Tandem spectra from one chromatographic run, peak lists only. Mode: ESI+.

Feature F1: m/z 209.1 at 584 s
strong (>30%): 132.8 149.8
medium (5-30%): 72.9 77.0 91.0 93.0 135.0 160.8 177.8 190.8

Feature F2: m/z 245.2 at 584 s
strong (>30%): 115.0

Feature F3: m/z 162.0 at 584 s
strong (>30%): 57.9
medium (5-30%): 56.9 58.9 89.9 117.0 144.0

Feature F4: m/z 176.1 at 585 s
strong (>30%): 55.9 72.9

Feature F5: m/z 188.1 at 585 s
strong (>30%): 55.9 57.9 70.0 80.0 93.0 106.0 188.0

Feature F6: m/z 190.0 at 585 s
strong (>30%): 72.9
medium (5-30%): 116.0

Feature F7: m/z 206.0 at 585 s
strong (>30%): 57.9

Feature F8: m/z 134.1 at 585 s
strong (>30%): 57.9 70.9 115.9
medium (5-30%): 51.0 64.9 134.0

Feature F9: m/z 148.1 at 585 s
strong (>30%): 62.9 120.0

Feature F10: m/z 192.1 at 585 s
strong (>30%): 55.9 72.9 132.8
medium (5-30%): 56.9 56.9 80.0 100.9

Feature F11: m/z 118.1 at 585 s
strong (>30%): 55.9 58.0 59.0 59.9 71.9 72.9 118.0
medium (5-30%): 56.0 57.9 76.9

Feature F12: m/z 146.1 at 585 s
strong (>30%): 55.9 56.9 59.9 72.9 100.9 100.9
medium (5-30%): 60.9 71.9 128.9

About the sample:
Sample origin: Homo sapiens
Mass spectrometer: ABI Sciex 5600 TripleTOF
Study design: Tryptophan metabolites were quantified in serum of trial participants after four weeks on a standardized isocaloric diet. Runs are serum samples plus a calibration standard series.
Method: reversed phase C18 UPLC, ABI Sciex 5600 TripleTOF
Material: serum
Time: 4 weeks on diet
Treatment: standardized isocaloric diet
Sample: diluted factor: 2.5
Project: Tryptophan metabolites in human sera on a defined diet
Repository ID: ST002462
